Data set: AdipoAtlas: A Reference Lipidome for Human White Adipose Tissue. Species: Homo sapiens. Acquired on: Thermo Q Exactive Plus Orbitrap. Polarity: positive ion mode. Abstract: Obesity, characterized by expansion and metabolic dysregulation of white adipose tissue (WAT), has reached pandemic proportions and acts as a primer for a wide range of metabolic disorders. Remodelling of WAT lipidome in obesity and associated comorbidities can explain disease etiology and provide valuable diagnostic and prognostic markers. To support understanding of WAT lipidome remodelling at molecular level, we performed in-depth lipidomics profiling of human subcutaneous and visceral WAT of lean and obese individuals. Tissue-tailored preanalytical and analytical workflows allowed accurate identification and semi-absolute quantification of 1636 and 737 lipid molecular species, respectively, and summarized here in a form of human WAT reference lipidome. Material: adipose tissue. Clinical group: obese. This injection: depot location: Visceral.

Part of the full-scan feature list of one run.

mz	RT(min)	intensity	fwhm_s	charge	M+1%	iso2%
118.065	27.57	2.2e6	7	-	-	-
274.975	27.58	9.5e5	9	-	-	-
183.044	27.58	7.4e5	9	-	-	-
205.075	27.58	6.1e6	8	1	11	-
223.085	27.58	1.1e6	8	-	-	-
316.002	27.58	7.5e5	8	-	-	-
204.054	27.59	1.8e6	10	1	8	-
246.101	27.59	1.0e6	6	-	-	-
227.070	27.59	9.5e5	8	-	-	-
163.028	27.60	4.3e6	7	-	-	-
165.017	27.60	2.3e6	14	-	-	-
233.915	27.60	9.9e5	16	-	-	-
167.015	27.61	1.1e6	10	-	-	-
235.913	27.61	8.7e5	17	-	-	-
292.986	27.61	8.2e5	8	-	-	-
344.875	27.61	7.2e5	9	-	-	-
143.997	27.62	2.8e6	11	1	14	9
255.944	27.62	1.5e6	10	-	-	-
187.047	27.62	1.1e6	8	-	-	-
474.833	27.62	9.3e5	8	-	-	-
273.955	27.62	7.4e5	8	-	-	-
140.997	27.63	7.5e5	11	-	-	-
100.076	27.64	6.4e6	5	-	-	-
214.918	27.64	1.9e6	12	-	-	-
268.960	27.64	1.2e6	11	-	-	-
159.030	27.64	7.5e5	9	-	-	-
122.987	27.64	6.8e5	11	-	-	-
232.928	27.65	1.2e6	9	-	-	-
266.961	27.65	9.1e5	13	-	-	-
246.876	27.65	6.7e5	11	-	-	-
242.881	27.65	2.2e6	13	-	-	-
224.128	27.65	1.8e6	17	-	-	-
214.085	27.65	1.0e6	3	-	-	-
131.962	27.66	4.8e6	11	1	3	-
244.879	27.66	2.0e6	13	-	-	-
133.960	27.69	2.3e6	19	-	-	-
147.977	27.69	1.9e6	22	-	-	-
153.948	27.70	7.1e5	11	-	-	-
190.979	27.71	1.3e6	13	-	-	-
192.976	27.71	6.6e5	16	1	21	-
252.909	27.71	2.5e6	16	1	7	87
151.950	27.71	1.0e6	11	-	-	-
141.000	27.72	3.9e6	10	-	-	-
145.979	27.73	3.6e6	24	-	-	-
149.953	27.73	1.7e6	14	-	-	-
224.914	27.75	2.0e6	12	-	-	-
226.913	27.75	1.9e6	13	-	-	-
194.975	27.75	6.6e5	8	-	-	-
102.092	27.76	2.6e6	10	-	-	-
121.968	27.79	7.3e5	5	-	-	-
131.962	27.80	3.5e6	9	-	-	-
118.065	27.83	2.6e6	10	-	-	-
147.984	27.88	6.1e6	6	-	-	-
214.085	27.92	8.1e5	13	-	-	-
167.013	27.93	2.5e6	18	-	-	-
146.978	27.94	8.4e5	7	-	-	-
146.977	27.95	7.5e5	5	-	-	-
141.000	27.97	2.8e6	10	-	-	-
102.092	27.97	1.9e6	4	-	-	-
118.065	27.98	2.2e6	11	-	-	-
147.984	27.99	4.6e6	13	-	-	-
100.076	28.01	6.4e6	18	-	-	-
102.092	28.01	2.0e6	3	-	-	-
102.092	28.07	2.2e6	8	-	-	-
220.935	28.09	7.3e5	42	-	-	-
118.065	28.14	2.5e6	7	-	-	-
214.095	28.14	7.0e5	12	-	-	-
102.092	28.19	1.7e6	3	-	-	-
167.013	28.21	1.0e6	3	-	-	-
114.092	28.22	8.3e5	3	-	-	-
147.984	28.23	2.3e6	3	-	-	-
105.954	28.26	6.4e6	3	-	-	-
102.092	28.27	1.8e6	4	-	-	-
214.084	28.27	8.1e5	14	-	-	-
141.000	28.28	2.8e6	14	-	-	-
147.984	28.29	2.3e6	6	-	-	-
101.080	28.29	6.8e5	27	1	6	-
105.954	28.30	5.5e6	3	-	-	-
214.095	28.32	8.6e5	12	-	-	-
164.013	28.33	1.4e6	20	-	-	-
114.092	28.33	9.0e5	8	-	-	-
214.084	28.35	7.2e5	9	-	-	-
102.092	28.38	2.1e6	3	-	-	-
121.966	28.39	5.5e6	11	-	-	-
214.085	28.39	6.6e5	10	-	-	-
102.092	28.42	1.6e6	14	-	-	-
114.092	28.43	8.4e5	4	-	-	-
164.921	28.45	7.3e5	66	-	-	-
114.092	28.48	8.9e5	3	-	-	-
141.000	28.49	2.6e6	9	-	-	-
214.084	28.49	6.6e5	8	-	-	-
147.984	28.52	1.6e6	31	-	-	-
114.092	28.52	8.6e5	5	-	-	-
100.076	28.54	6.0e6	8	-	-	-
167.013	28.56	1.4e6	3	-	-	-
141.000	28.57	2.6e6	4	-	-	-
121.966	28.62	3.7e6	21	-	-	-
102.092	28.63	1.8e6	8	-	-	-
100.076	28.68	5.4e6	6	-	-	-
103.956	28.70	6.2e6	3	-	-	-
114.092	28.70	8.3e5	10	-	-	-
105.954	28.71	2.7e6	4	-	-	-
141.000	28.72	2.6e6	5	-	-	-
103.956	28.73	5.9e6	7	-	-	-
214.094	28.73	7.2e5	9	-	-	-
214.084	28.73	6.7e5	17	-	-	-
100.076	28.76	5.7e6	4	-	-	-
114.092	28.78	8.2e5	6	-	-	-
214.095	28.78	6.6e5	26	1	10	-
141.000	28.80	2.8e6	14	-	-	-
105.954	28.80	2.5e6	5	-	-	-
102.092	28.82	1.7e6	8	-	-	-
100.076	28.83	5.4e6	3	-	-	-
102.092	28.87	2.0e6	5	-	-	-
167.013	28.87	1.2e6	8	-	-	-
114.092	28.87	8.9e5	7	-	-	-
125.986	28.88	1.7e6	4	-	-	-
100.076	28.91	5.7e6	2	-	-	-
121.966	28.93	2.5e6	5	-	-	-
214.085	28.93	7.1e5	8	-	-	-
100.076	28.94	5.2e6	3	-	-	-
214.084	28.94	7.2e5	26	-	-	-
102.092	28.96	1.5e6	4	-	-	-
123.965	28.99	1.1e6	2	-	-	-
103.956	29.00	4.3e6	3	-	-	-
100.076	29.02	5.3e6	8	-	-	-
105.954	29.02	1.9e6	4	-	-	-
103.956	29.04	3.8e6	3	-	-	-
100.076	29.05	5.6e6	2	-	-	-
123.965	29.06	1.1e6	10	-	-	-
114.092	29.06	8.7e5	3	-	-	-
171.149	29.07	7.0e5	20	-	-	-
100.076	29.08	5.9e6	2	-	-	-
102.092	29.10	1.9e6	9	-	-	-
167.013	29.10	1.1e6	6	-	-	-
145.986	29.11	1.2e6	3	-	-	-
121.966	29.12	1.9e6	2	-	-	-
105.954	29.12	1.6e6	4	-	-	-
158.027	29.12	6.2e6	3	-	-	-
103.956	29.12	3.8e6	5	-	-	-
114.092	29.14	8.7e5	4	-	-	-
100.076	29.16	5.9e6	5	-	-	-
210.058	29.16	8.7e5	49	-	-	-
141.000	29.18	2.6e6	5	-	-	-
214.095	29.18	7.1e5	18	-	-	-
121.966	29.18	2.1e6	10	-	-	-
105.954	29.18	1.8e6	5	-	-	-
123.965	29.18	1.0e6	6	-	-	-
220.935	29.21	6.4e5	8	1	6	-
100.076	29.22	5.6e6	4	-	-	-
210.058	29.23	7.3e5	6	-	-	-
105.954	29.24	1.6e6	5	-	-	-
217.089	29.26	6.5e5	35	1	5	-
103.956	29.27	3.6e6	8	-	-	-
102.092	29.29	1.8e6	3	-	-	-
145.986	29.29	1.3e6	5	-	-	-
105.954	29.33	1.5e6	4	-	-	-
105.954	29.37	1.4e6	3	-	-	-
100.076	29.38	5.9e6	9	-	-	-
102.092	29.42	1.7e6	17	-	-	-
114.092	29.44	8.2e5	10	-	-	-
103.956	29.45	3.4e6	17	-	-	-
105.954	29.46	1.5e6	17	-	-	-
214.084	29.46	7.0e5	12	-	-	-
167.013	29.47	9.2e5	2	-	-	-
214.095	29.50	6.5e5	11	-	-	-
114.092	29.52	8.5e5	6	-	-	-
220.935	29.56	6.5e5	5	-	-	-
100.076	29.59	5.4e6	5	-	-	-
167.013	29.59	1.0e6	12	-	-	-
114.092	29.59	8.8e5	3	-	-	-
125.986	29.60	1.7e6	26	-	-	-
214.095	29.61	6.8e5	11	1	9	-
118.065	29.63	2.2e6	9	-	-	-
100.076	29.64	5.3e6	3	-	-	-
121.966	29.64	1.5e6	3	-	-	-
102.092	29.64	1.4e6	4	-	-	-
103.956	29.66	2.8e6	5	-	-	-
214.084	29.67	6.8e5	11	-	-	-
171.149	29.68	6.4e5	43	-	-	-
125.987	29.69	1.6e6	4	-	-	-
121.966	29.69	1.5e6	3	-	-	-
103.956	29.71	2.8e6	4	-	-	-
105.954	29.71	1.3e6	7	-	-	-
123.965	29.72	7.5e5	6	-	-	-
102.092	29.73	2.5e6	6	-	-	-
167.013	29.74	1.0e6	5	-	-	-
145.986	29.76	1.0e6	15	-	-	-
100.076	29.77	5.5e6	2	-	-	-
100.076	29.79	6.2e6	13	-	-	-
103.956	29.83	2.7e6	4	-	-	-
105.954	29.83	1.1e6	5	-	-	-
114.092	29.86	8.3e5	2	-	-	-
123.965	29.86	6.8e5	11	-	-	-
220.935	29.88	6.5e5	15	-	-	-
141.000	29.89	2.3e6	4	-	-	-
105.954	29.89	1.1e6	16	-	-	-
103.956	29.91	2.4e6	3	-	-	-
102.092	29.91	1.8e6	3	-	-	-
121.966	29.91	1.3e6	6	-	-	-
